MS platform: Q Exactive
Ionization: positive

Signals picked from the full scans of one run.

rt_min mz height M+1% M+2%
13.57 136.100 9.8e4 - -
13.57 988.589 6.9e4 - -
13.57 715.059 6.3e4 - -
13.57 191.077 5.6e4 - -
13.57 84.081 5.2e4 - -
13.57 366.214 4.9e4 - -
13.59 177.109 8.4e4 - -
13.59 154.130 6.4e4 - -
13.62 857.369 9.8e4 - -
13.62 90.095 7.8e4 - -
13.62 259.149 4.3e4 - -
13.65 780.063 3.9e4 - -
13.67 714.725 2.1e5 - -
13.67 714.808 1.9e5 - -
13.67 779.791 1.3e5 - -
13.67 857.469 9.6e4 - -
13.70 779.882 8.6e4 - -
13.70 952.631 7.1e4 - -
13.72 234.982 9.7e4 - -
13.72 952.855 4.0e4 - -
13.83 715.142 5.4e4 - -
13.85 714.558 1.7e5 - -
13.85 779.517 1.7e5 - -
13.85 70.065 9.6e4 - -
13.85 344.050 6.1e4 - -
13.85 709.791 4.2e4 - -
13.88 779.608 2.3e5 - -
13.88 779.426 1.9e5 - -
13.88 555.146 1.5e5 25 -
13.88 388.022 1.2e5 - -
13.88 779.245 8.4e4 - -
13.88 476.196 8.0e4 - -
13.88 84.044 7.3e4 - -
13.88 347.072 6.7e4 36 -
13.88 322.096 6.7e4 - -
13.88 857.168 6.4e4 127 -
13.88 240.050 5.4e4 - -
13.88 779.973 5.3e4 - -
13.88 952.520 4.9e4 - -
13.88 492.182 4.1e4 - -
13.88 857.869 4.0e4 - -
13.90 367.134 1.9e5 19 -
13.90 175.110 1.9e5 - -
13.90 687.110 1.8e5 23 -
13.90 286.055 1.7e5 13 -
13.90 194.045 1.4e5 - -
13.90 407.054 1.0e5 31 -
13.90 425.140 4.6e4 - -
13.90 401.050 4.1e4 - -
13.93 102.055 2.7e5 - -
13.93 276.071 1.9e5 - -
13.93 385.072 1.6e5 27 -
13.93 380.129 1.4e5 - -
13.93 714.892 1.2e5 - -
13.93 714.475 1.2e5 - -
13.93 212.055 1.1e5 - -
13.93 258.060 1.1e5 - -
13.93 660.172 9.6e4 - -
13.93 681.098 5.0e4 - -
13.93 400.053 4.2e4 - -
13.96 714.642 2.5e5 - -
13.96 175.056 1.0e5 - -
13.96 339.103 6.5e4 - -
13.96 75.075 6.0e4 - -
13.96 464.004 5.6e4 - -
13.96 709.091 5.3e4 - -
13.96 422.035 4.1e4 - -
13.96 279.093 3.9e4 - -
13.98 857.268 1.1e5 - -
13.98 382.014 8.2e4 - -
13.98 175.131 7.1e4 - -
13.98 199.143 4.9e4 - -
13.98 442.023 4.2e4 - -
13.98 952.408 4.1e4 - -
14.01 779.699 1.9e5 - -
14.01 714.976 1.2e5 - -
14.01 518.172 1.1e5 - -
14.01 74.023 5.5e4 - -
14.01 175.144 4.5e4 - -
14.01 429.036 4.5e4 - -
14.03 175.111 3.6e5 - -
14.03 175.129 1.7e5 - -
14.03 116.071 1.4e5 - -
14.03 779.335 1.2e5 - -
14.03 177.119 6.1e4 - -
14.03 124.041 4.2e4 - -
14.03 421.335 3.8e4 - -
14.06 70.065 2.6e5 - -
14.06 175.125 2.5e5 - -
14.06 175.183 8.4e4 - -
14.06 253.096 8.1e4 - -
14.06 157.109 7.4e4 - -
14.06 714.391 7.4e4 - -
14.06 185.139 6.1e4 - -
14.06 528.179 4.9e4 - -
14.08 158.093 4.2e5 - -
14.08 130.098 2.9e5 - -
14.08 175.180 2.0e5 - -
14.08 167.104 1.1e5 - -
14.08 175.100 5.8e4 - -
14.08 175.134 4.9e4 - -
14.08 175.140 4.4e4 - -
14.08 540.153 4.3e4 - -
14.11 184.130 3.6e5 - -
14.11 219.083 2.6e5 - -
14.11 714.809 1.8e5 - -
14.11 386.206 1.1e5 - -
14.11 138.106 1.1e5 - -
14.11 952.742 7.1e4 - -
14.11 179.091 5.9e4 - -
14.11 237.196 4.6e4 - -
14.11 309.227 4.0e4 - -
14.11 396.214 3.8e4 - -
14.13 175.058 1.8e5 - -
14.13 185.136 1.4e5 - -
14.13 988.648 7.6e4 - -
14.13 185.060 6.7e4 - -
14.13 349.230 6.2e4 - -
14.13 359.238 5.9e4 - -
14.13 73.063 5.4e4 - -
14.13 125.038 5.1e4 - -
14.13 219.109 4.5e4 - -
14.13 186.134 4.1e4 - -
14.13 112.087 4.0e4 - -
14.13 710.362 3.9e4 - -
14.13 175.095 3.9e4 - -
14.16 229.091 1.1e5 - -
14.16 238.115 1.1e5 - -
14.16 187.131 9.1e4 - -
14.16 213.075 6.2e4 - -
14.16 237.081 6.0e4 - -
14.16 381.220 5.4e4 - -
14.16 122.085 3.8e4 - -
14.18 207.109 2.8e5 - -
14.18 218.186 2.7e5 - -
14.18 75.075 1.1e5 - -
14.18 371.212 7.7e4 - -
14.18 185.193 7.5e4 - -
14.18 235.057 5.9e4 - -
14.21 89.107 2.6e5 - -
14.21 185.134 1.1e5 - -
14.21 248.123 4.9e4 - -
14.21 177.126 4.2e4 - -
14.21 241.065 4.0e4 - -
14.24 185.116 5.5e4 - -
14.26 710.077 7.1e4 - -
14.29 123.040 2.7e5 - -
14.29 75.075 7.5e4 - -
14.29 175.060 6.0e4 - -
14.31 175.056 8.1e4 - -
14.36 208.154 3.9e4 - -
14.36 124.041 3.8e4 - -
14.39 136.062 3.6e5 - -
14.42 226.180 1.1e5 - -
14.42 202.180 6.4e4 - -
14.44 144.982 2.7e5 - -
14.44 128.954 2.5e5 - -
14.44 779.701 5.4e4 - -
14.44 229.199 4.3e4 - -
14.47 349.040 6.0e4 - -
14.49 366.066 9.2e4 20 -
14.49 371.022 6.6e4 - -
14.57 82.014 4.1e4 - -
14.62 128.954 2.7e5 - -
14.65 428.036 4.6e4 - -
14.93 144.982 2.6e5 - -
14.93 166.065 5.4e4 - -
14.96 72.081 3.2e5 - -
15.04 191.128 1.5e5 - -
15.06 142.948 6.5e4 - -
15.14 128.954 2.7e5 - -
15.27 228.196 2.7e5 - -
15.32 128.954 2.8e5 - -
15.58 257.933 5.4e4 - -
15.66 172.133 2.1e5 12 -
15.66 400.887 4.9e4 - -
15.76 244.191 1.1e5 - -
15.81 124.041 4.0e4 - -
15.97 241.155 4.7e4 - -
16.00 144.982 2.8e5 - -
16.00 155.107 4.0e4 - -
16.02 128.954 3.4e5 - -
16.02 276.195 2.2e5 22 -
16.02 119.082 1.7e5 - -
16.02 102.055 1.7e5 - -
16.20 163.072 1.7e5 - -
16.20 119.082 1.6e5 - -
16.20 709.790 5.2e4 - -
16.20 322.910 4.4e4 - -
16.54 164.067 2.9e5 - -
16.62 176.103 1.4e5 - -
16.82 270.148 4.4e4 - -
16.93 149.023 2.4e5 - -
16.98 180.045 4.2e4 - -
17.03 176.139 6.4e4 - -
17.16 164.103 1.1e5 - -
17.19 274.994 7.9e4 - -
17.21 221.017 4.8e4 - -
17.24 346.982 4.1e4 - -
17.26 144.928 1.2e5 - -
17.26 124.041 3.8e4 - -
17.32 135.077 1.8e5 - -
17.32 122.006 5.4e4 - -
17.47 149.023 2.5e5 - -
17.52 197.017 8.7e4 - -
17.55 158.165 1.6e5 10 -
17.55 351.937 1.0e5 - -
17.55 179.035 7.1e4 - -
17.55 452.881 5.3e4 - -
17.65 146.980 2.4e5 - -
17.65 297.960 8.4e4 - -
17.68 375.937 7.6e4 22 -
17.70 144.928 1.5e5 - -
17.78 273.960 5.8e4 - -
17.81 378.900 4.2e4 - -
17.81 438.841 4.2e4 25 -
17.91 143.040 1.1e5 - -
17.99 120.972 4.6e4 - -
17.99 422.867 4.0e4 - -
18.01 374.903 1.3e5 17 -
18.01 296.926 7.8e4 - -
18.04 164.930 6.1e4 - -
18.07 144.928 2.3e5 - -
18.07 186.944 2.2e5 10 16
18.07 202.922 7.0e4 - -
18.07 362.897 5.0e4 - -
18.07 268.893 3.8e4 - -
18.09 226.936 1.5e5 13 12
18.09 292.908 1.2e5 - -
18.09 218.949 5.5e4 - -
18.12 464.844 7.7e4 - -
18.12 398.872 6.9e4 - -
18.12 570.809 5.1e4 - -
18.12 290.884 4.8e4 - -
18.20 170.097 9.5e4 - -
18.27 147.169 1.4e5 - -
18.27 84.963 8.9e4 - -
18.27 245.233 5.6e4 - -
18.30 163.133 5.5e4 - -
18.30 332.868 4.9e4 - -
18.34 84.963 2.3e5 - -
18.34 102.055 1.7e5 - -
18.34 235.014 1.4e5 - -
18.37 168.953 2.4e5 - -
18.37 75.055 1.1e5 - -
18.37 286.928 1.0e5 - -
18.39 74.096 8.6e4 - -
18.42 678.768 3.2e5 - -
18.42 128.969 2.8e5 - -
18.42 340.902 2.4e5 - -
18.42 292.876 1.7e5 - -
18.42 317.916 1.6e5 - -
18.42 960.259 1.3e5 - -
18.42 70.753 1.3e5 - -
18.42 484.895 1.2e5 - -
18.42 253.931 1.1e5 - -
18.42 100.752 8.4e4 - -
18.44 274.897 4.8e5 - -
18.44 687.800 4.2e5 - -
18.44 877.747 2.8e5 - -
18.44 812.304 2.7e5 - -
18.44 234.902 2.7e5 - -
18.44 128.965 2.6e5 - -
18.44 104.008 1.7e5 - -
18.44 125.071 1.7e5 - -
18.44 700.796 1.7e5 - -
18.44 616.814 1.5e5 - -
18.44 169.004 1.4e5 - -
18.44 837.727 1.3e5 - -
18.44 82.089 1.1e5 - -
18.47 739.312 2.8e5 - -
18.47 128.943 2.5e5 - -
18.47 991.761 2.4e5 - -
18.47 129.107 2.1e5 - -
18.47 655.330 1.9e5 - -
18.47 104.992 9.2e4 - -
18.49 84.963 3.6e5 - -
18.49 667.793 3.4e5 - -
18.49 813.775 3.3e5 - -
18.49 972.721 3.2e5 - -
18.49 781.302 2.7e5 - -
18.49 316.920 2.5e5 - -
18.49 751.773 2.4e5 - -
18.49 435.855 2.2e5 - -
18.49 625.801 2.2e5 - -
18.49 380.849 1.9e5 - -
18.49 250.949 1.8e5 - -
18.49 356.913 1.7e5 - -
18.49 660.778 1.6e5 - -
18.49 646.312 1.5e5 - -
18.49 761.293 1.1e5 - -
18.51 959.757 4.4e5 - -
18.51 234.077 3.2e5 - -
18.51 466.841 2.9e5 - -
18.51 970.746 2.8e5 - -
18.51 770.312 2.7e5 48 -
18.51 149.023 2.7e5 - -
18.51 980.269 2.7e5 - -
18.51 981.739 2.6e5 - -
18.51 908.746 2.4e5 - -
18.51 72.758 2.3e5 - -
18.51 624.330 2.3e5 - -
18.51 697.320 2.3e5 - -
18.51 815.746 2.1e5 - -
18.51 896.285 2.0e5 - -
18.51 705.837 1.7e5 - -
18.51 528.855 1.6e5 - -
18.51 423.879 1.5e5 - -
18.51 248.931 1.4e5 - -
18.51 91.420 1.3e5 - -
18.51 722.778 1.3e5 - -
18.51 98.309 1.3e5 - -
18.51 88.978 1.2e5 - -
18.51 72.757 1.2e5 - -
18.51 84.532 6.3e4 - -
18.54 848.719 4.9e5 - -
18.54 870.701 4.4e5 - -
18.54 886.764 4.4e5 - -
18.54 169.980 4.3e5 - -
18.54 106.972 3.5e5 - -
18.54 897.756 3.4e5 - -
18.54 209.973 3.4e5 - -
18.54 740.783 3.0e5 - -
18.54 398.885 2.9e5 - -
18.54 824.764 2.6e5 - -
18.54 823.294 2.5e5 117 -
18.54 994.703 2.5e5 - -
18.54 709.783 2.5e5 - -
18.54 888.740 2.4e5 - -
18.54 553.312 2.0e5 - -
18.54 73.196 1.9e5 - -
18.54 75.200 1.9e5 - -
18.54 887.266 1.9e5 - -
18.54 77.643 1.8e5 - -
18.54 79.647 1.8e5 - -
18.54 590.856 1.7e5 - -
18.54 773.756 1.7e5 - -
18.54 582.339 1.6e5 - -
18.54 82.089 1.4e5 - -
18.54 85.219 1.2e5 - -
18.54 77.641 9.8e4 - -
18.54 84.970 8.6e4 - -
18.54 82.026 8.2e4 - -
18.54 73.195 8.1e4 - -
18.56 625.787 4.8e5 - -
18.56 862.810 4.4e5 - -
18.56 539.848 4.3e5 - -
18.56 603.820 4.2e5 - -
18.56 946.793 4.2e5 - -
18.56 499.827 3.2e5 - -
18.56 105.042 3.1e5 - -
18.56 865.284 2.3e5 108 -
18.56 559.856 2.2e5 - -
18.56 70.315 2.1e5 - -
18.56 793.764 2.1e5 - -
18.56 845.275 1.7e5 - -
18.56 213.110 1.7e5 - -
18.56 938.277 1.6e5 112 -
18.56 792.294 1.5e5 - -
18.56 422.885 1.4e5 - -
18.56 79.646 1.3e5 - -
18.56 100.752 1.2e5 - -
18.56 497.856 1.2e5 - -
18.56 74.060 8.5e4 - -
18.56 77.204 8.0e4 - -
18.59 488.842 4.3e5 - -
18.59 645.810 4.3e5 - -
18.59 976.667 4.1e5 - -
18.59 771.783 3.6e5 - -
18.59 129.139 3.6e5 - -
18.59 926.784 3.6e5 - -
18.59 855.765 3.5e5 - -
18.59 729.792 3.5e5 - -
18.59 835.756 2.9e5 - -
18.59 939.748 2.8e5 - -
18.59 128.937 2.8e5 - -
18.59 804.728 2.2e5 - -
18.59 854.294 2.2e5 - -
18.59 644.340 2.1e5 - -
18.59 907.276 1.9e5 - -
18.59 666.321 1.8e5 - -
18.59 759.321 1.7e5 - -
18.59 750.803 1.6e5 - -
18.59 315.906 1.3e5 - -
18.59 210.943 1.2e5 - -
18.59 170.096 1.1e5 - -
18.59 612.863 9.7e4 - -
18.59 80.085 9.5e4 - -
18.61 550.838 4.4e5 - -
18.61 889.746 3.6e5 - -
18.61 583.810 3.1e5 - -
18.61 426.868 2.7e5 - -
18.61 235.012 2.6e5 - -
18.61 783.776 2.3e5 - -
18.61 929.760 2.1e5 - -
18.61 129.109 2.1e5 - -
18.61 941.717 1.7e5 - -
18.61 991.258 1.5e5 - -
18.61 781.801 1.2e5 - -
18.64 866.758 4.8e5 - -
